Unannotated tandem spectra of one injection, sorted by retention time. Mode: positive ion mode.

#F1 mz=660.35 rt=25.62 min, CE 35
260.16 5
270.23 2
288.16 3
304.09 2
320.99 2
322.15 3
338.49 4
339.11 5
357.02 3
383.01 4
424.04 5
425.18 3
434.16 8
435.27 3
442.27 7
443.25 3
452.10 51
460.18 10
469.48 5
470.17 59
488.20 100
585.23 4
624.28 3
641.75 5
642.47 17

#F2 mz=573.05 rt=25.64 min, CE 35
178.07 8
192.84 3
209.99 100
255.05 5
256.21 3
382.87 2
403.28 4
404.16 5
421.03 7
458.33 5
459.09 8
538.19 2
542.33 3
554.23 14
555.18 29
555.94 48
563.67 7

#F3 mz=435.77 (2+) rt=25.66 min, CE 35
241.89 5
321.08 2
322.94 5
399.16 5
407.35 2
412.98 2
417.06 12
418.02 11
419.31 3
426.27 6
426.89 18
427.50 4
472.36 3
672.50 18
673.61 6
725.59 2
743.54 100
744.60 32

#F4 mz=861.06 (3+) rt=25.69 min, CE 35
402.34 4
520.41 5
634.36 4
717.49 5
731.53 6
732.53 5
746.62 3
791.05 14
791.66 13
810.45 10
824.84 3
825.63 3
834.25 9
839.79 13
842.48 28
843.47 18
849.25 9
917.53 3
931.84 3
955.35 4
956.46 4
957.20 3
965.79 100
972.65 4
1001.01 19
1001.63 15
1059.57 3
1072.46 4
1081.34 44
1136.65 4
1145.76 7
1174.06 12
1174.70 6
1218.26 5
1223.20 3
1247.56 3

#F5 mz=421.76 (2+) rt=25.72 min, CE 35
210.04 26
272.14 4
327.86 4
371.03 2
385.29 4
402.97 16
403.98 19
404.99 2
412.77 100
472.30 10
571.54 4
672.48 10

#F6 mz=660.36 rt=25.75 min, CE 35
260.13 6
288.20 2
320.98 2
338.85 9
357.09 4
383.07 5
424.21 3
425.28 3
434.16 5
435.20 3
442.30 5
443.36 2
451.62 7
452.24 49
460.16 9
470.18 69
488.22 100
567.34 2
585.46 3
624.18 3
641.55 6
642.45 23
650.64 3

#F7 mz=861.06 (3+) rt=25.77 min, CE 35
513.39 7
624.53 7
633.14 8
634.23 10
731.40 11
732.49 12
734.48 7
746.91 10
790.89 17
791.52 58
801.33 7
806.45 6
810.79 14
824.70 7
834.16 14
839.98 20
842.45 40
843.58 42
849.12 6
849.79 7
879.05 7
902.83 6
932.07 12
955.58 8
957.40 10
965.52 65
966.15 100
992.46 6
1001.32 61
1054.93 12
1073.13 9
1081.10 37
1081.82 30
1145.90 12
1174.34 28
1175.14 6

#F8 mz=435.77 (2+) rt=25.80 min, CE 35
241.96 3
262.18 2
320.95 3
322.27 3
323.05 5
325.05 2
376.84 2
398.99 2
400.01 3
405.82 2
407.13 3
408.14 3
416.56 4
417.22 11
418.02 12
419.19 3
426.75 15
427.41 4
472.27 4
571.41 3
672.45 21
673.58 5
743.53 100
744.57 27

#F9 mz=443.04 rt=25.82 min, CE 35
155.96 7
199.92 45
221.21 11
231.99 8
233.97 8
255.17 9
265.10 33
265.97 90
267.06 8
308.06 15
309.03 11
310.03 9
323.08 13
329.06 9
334.17 8
336.10 18
348.94 9
396.43 7
397.28 8
398.68 10
401.88 10
406.14 8
407.16 14
412.37 11
413.22 11
414.04 7
415.44 8
421.74 10
422.89 8
424.21 44
425.04 100
426.04 90
427.03 10
428.43 9
433.37 12
434.61 21

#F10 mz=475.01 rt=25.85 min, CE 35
156.06 3
175.20 5
178.11 3
231.96 20
255.15 2
256.11 3
257.13 2
266.01 100
296.06 4
297.89 4
300.98 4
338.93 2
359.18 4
366.07 4
381.01 4
402.71 2
415.46 2
429.24 3
430.60 4
438.95 8
440.17 3
443.76 5
444.84 3
453.47 3
456.01 7
456.86 26
457.94 34
460.47 3
465.57 8
466.37 5

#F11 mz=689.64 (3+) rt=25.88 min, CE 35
448.96 11
599.96 8
605.84 46
606.83 2
611.84 3
638.91 5
660.13 2
671.92 5
677.98 29
699.66 4
756.77 16
830.20 17
873.72 19
898.91 3
899.62 3
908.07 3
908.75 2
917.21 100
957.77 3

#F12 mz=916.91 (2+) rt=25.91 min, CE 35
448.83 11
449.50 2
502.17 7
529.29 10
530.31 3
587.37 3
616.31 2
699.50 3
700.43 2
718.09 5
735.37 3
740.36 16
741.45 4
788.80 2
805.56 9
806.56 3
830.08 3
836.26 3
854.69 2
871.78 5
877.48 3
878.74 8
879.70 12
884.77 3
890.09 6
893.22 2
896.53 100
897.54 26
898.70 9
899.65 10
902.22 6
937.44 5
938.39 2
1304.59 9
1305.62 5

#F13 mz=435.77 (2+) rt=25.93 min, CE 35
241.96 6
261.97 2
320.94 3
322.30 3
323.03 4
324.89 3
341.00 3
399.10 7
400.21 3
416.91 23
418.05 15
425.67 4
426.85 25
427.51 4
472.27 6
571.46 3
672.45 16
673.46 3
743.47 100
744.55 36

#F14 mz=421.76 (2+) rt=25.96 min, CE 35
181.00 3
210.02 18
272.16 2
327.76 5
336.67 3
371.14 2
385.23 5
402.53 2
403.14 14
404.04 14
412.82 100
413.48 3
472.35 10
571.39 3
672.52 8

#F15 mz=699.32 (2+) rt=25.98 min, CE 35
368.33 4
440.01 7
440.93 3
449.04 100
484.14 3
497.59 3
502.36 9
511.29 3
529.29 15
570.40 4
615.79 5
627.48 3
638.43 8
639.53 3
650.27 3
651.33 3
653.76 5
654.49 3
655.48 3
667.73 4
668.38 45
669.35 21
674.55 7
676.52 3
677.56 6
680.41 8
681.30 17
682.27 8
684.18 3
689.58 13
690.30 8
740.59 4
869.46 6
879.59 5
896.62 17
897.59 7

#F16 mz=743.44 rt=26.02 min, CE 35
254.10 2
255.17 20
272.15 12
320.13 15
323.19 3
326.23 3
337.02 14
341.23 4
355.17 5
365.20 2
368.29 3
385.30 6
408.35 2
409.29 3
426.55 2
435.72 2
436.36 14
454.24 10
472.48 5
571.53 3
654.54 3
664.53 6
681.43 5
699.53 54
701.49 4
707.37 6
708.54 5
713.40 12
723.09 2
725.47 100
726.58 14
733.56 2

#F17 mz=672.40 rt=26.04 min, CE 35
212.08 5
255.12 39
270.14 6
272.17 9
288.17 4
338.19 2
355.01 4
368.19 4
383.19 4
385.40 5
437.44 4
454.24 4
455.17 4
472.41 8
571.52 2
575.60 2
593.30 6
610.48 6
611.52 3
613.98 3
614.79 2
618.34 3
619.59 4
628.45 100
630.42 2
636.30 3
637.54 7
638.46 3
642.38 7
651.96 2
653.24 4
654.36 39
655.39 20
662.18 3
663.00 8
663.93 3

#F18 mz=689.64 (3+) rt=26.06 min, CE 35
448.79 8
522.16 2
539.52 2
599.89 10
605.82 43
611.35 2
612.06 3
638.84 4
653.29 3
669.48 2
671.35 4
672.15 8
672.87 4
677.87 31
678.61 2
699.42 3
756.47 13
757.15 3
830.20 16
873.73 19
899.21 7
908.04 6
917.24 100
957.60 2

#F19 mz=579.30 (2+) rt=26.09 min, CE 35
345.28 5
382.08 4
383.16 4
454.27 5
459.30 11
551.08 4
555.49 3
560.74 4
561.69 10
562.37 4
568.45 4
569.46 9
570.49 100
572.45 6
682.23 2
687.41 15
758.52 8
873.51 8

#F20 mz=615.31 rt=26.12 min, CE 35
175.10 3
324.39 4
364.76 3
385.19 3
386.12 2
403.29 100
441.26 7
449.09 8
455.31 5
501.04 9
555.32 6
581.38 3
596.43 5
597.30 18
598.23 16
605.78 3
606.45 3

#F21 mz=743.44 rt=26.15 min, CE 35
254.28 5
255.15 22
272.26 17
274.23 2
320.06 18
326.38 3
336.64 4
337.26 13
341.06 5
355.18 5
359.21 2
368.36 5
385.26 5
391.26 3
409.12 3
426.32 3
427.29 2
434.15 3
436.13 19
453.81 4
454.42 10
472.29 10
571.48 4
654.53 3
664.48 7
679.07 2
681.55 7
699.46 61
701.42 3
707.45 7
708.48 5
713.61 10
724.92 16
725.57 100
726.50 13
733.61 4

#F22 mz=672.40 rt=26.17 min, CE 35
212.31 3
254.54 4
255.16 30
270.15 6
272.14 15
288.15 4
325.15 3
367.80 3
368.53 3
383.15 5
385.44 6
454.31 4
455.36 3
472.36 6
519.12 3
558.20 2
571.44 3
593.31 4
607.55 3
609.93 2
610.69 5
611.52 3
614.53 3
619.49 4
626.05 3
628.46 100
636.32 6
637.52 8
638.54 2
642.61 8
653.85 12
654.51 27
655.41 24
659.51 3
662.80 9
663.72 3

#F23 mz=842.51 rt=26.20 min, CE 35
254.06 4
255.12 6
272.23 13
306.26 4
323.17 4
354.23 4
368.05 8
382.60 4
385.31 5
410.29 5
420.42 5
422.31 4
436.11 31
454.23 13
472.30 11
482.42 4
525.21 4
526.51 6
535.27 25
553.36 13
571.46 13
691.60 6
692.34 8
709.32 7
762.32 5
780.61 5
795.83 4
797.93 6
798.63 51
800.09 5
806.20 10
807.63 7
812.72 15
823.89 17
824.56 100
825.54 19

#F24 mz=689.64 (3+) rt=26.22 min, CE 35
207.05 2
448.71 8
449.41 4
540.18 2
599.84 10
605.91 44
611.70 3
638.70 4
645.67 2
653.39 2
654.32 2
657.20 2
658.94 2
660.19 3
669.70 2
670.87 3
671.51 5
672.28 9
673.18 4
677.42 3
678.17 21
680.53 3
699.61 5
756.47 12
757.13 7
829.92 8
830.66 5
873.74 17
898.91 3
908.11 4
908.75 2
917.27 100
918.26 2
957.79 4
1153.41 3

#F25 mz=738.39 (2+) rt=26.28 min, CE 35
248.22 29
260.98 12
358.23 26
359.22 22
376.25 48
471.26 15
489.27 100
534.92 26
543.85 16
588.38 57
590.41 13
591.09 15
599.94 19
608.45 29
646.37 26
664.98 12
709.37 25
716.41 31
720.41 21
721.01 32
721.62 12
830.46 83
871.47 17
888.40 18
958.56 57
970.58 40
987.43 59
1069.63 19
1083.48 29
1086.59 62
1100.54 70
1211.54 24
1215.63 40
1228.68 68
1229.70 14
1329.66 23

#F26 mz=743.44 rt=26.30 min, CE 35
223.27 2
254.13 5
255.16 25
272.25 13
320.24 16
323.21 2
337.01 10
341.25 4
355.23 3
367.14 3
368.18 3
385.34 4
391.24 2
408.26 2
409.39 3
426.16 3
436.12 15
437.28 2
444.27 3
454.25 11
472.38 6
571.66 2
654.57 3
664.50 4
681.44 5
699.53 46
707.53 4
708.63 4
713.61 8
724.08 2
725.51 100
726.56 16

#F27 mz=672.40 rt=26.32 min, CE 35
212.20 5
255.14 38
269.99 6
272.19 12
355.13 3
368.30 4
383.26 3
385.49 5
454.46 4
455.45 3
471.79 2
472.50 3
556.39 3
571.40 2
593.54 4
609.26 3
610.31 4
611.27 2
614.59 3
628.44 100
629.67 2
630.50 3
636.15 4
637.39 7
638.27 3
642.28 12
646.37 3
648.07 2
649.80 3
652.04 4
653.71 11
654.56 34
655.65 14
657.08 3
662.74 9
663.49 6

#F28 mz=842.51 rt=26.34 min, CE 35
254.27 5
255.24 6
272.34 6
306.18 5
320.26 7
337.21 6
352.95 4
385.13 5
394.72 5
419.05 7
422.20 4
436.10 35
440.35 6
454.16 10
472.46 8
482.16 5
508.36 7
535.40 18
553.33 16
571.47 15
631.27 5
672.62 8
691.34 7
692.39 5
710.19 6
780.57 8
798.58 64
806.28 11
807.33 5
812.16 5
812.76 10
822.18 4
823.32 10
824.44 100
825.48 25
827.15 19

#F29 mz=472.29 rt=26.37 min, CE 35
140.07 8
157.25 2
158.19 7
175.14 21
193.95 3
212.20 12
230.19 2
254.16 9
255.13 100
272.17 36
280.24 7
357.78 2
385.39 3
387.84 3
393.25 4
426.21 3
427.84 2
436.14 8
437.24 3
438.38 2
440.58 2
442.40 21
450.87 4
453.37 2
454.23 30
455.26 15
461.83 3
463.02 8
463.88 3

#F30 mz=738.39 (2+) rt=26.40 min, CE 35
248.19 28
261.13 11
358.23 26
359.23 26
376.22 51
390.13 15
471.30 12
489.30 100
534.84 21
543.97 15
588.40 55
590.66 23
599.37 15
600.03 15
608.40 27
646.27 21
709.35 26
716.51 30
720.40 20
721.17 42
830.54 71
871.55 14
888.52 17
958.62 56
969.71 11
970.52 34
987.58 47
1069.63 18
1082.65 11
1083.52 30
1086.64 72
1100.54 58
1211.68 18
1215.65 36
1228.58 65
1329.63 19

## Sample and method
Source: Homo sapiens
MS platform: Thermo LTQ XL
Study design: In-gel proteomic characterization of pooled exercise-induced sweat to deepen coverage of the sweat protein content. Pooled sweat was separated on two SDS-PAGE gels with different loading (peptide-based vs protein-based), and gel slices were analysed.
Method: gel loaded with 2ug_Protein
Fraction: gel slice D
Material: sweat
Treatment: exercise on treadmill
Dataset: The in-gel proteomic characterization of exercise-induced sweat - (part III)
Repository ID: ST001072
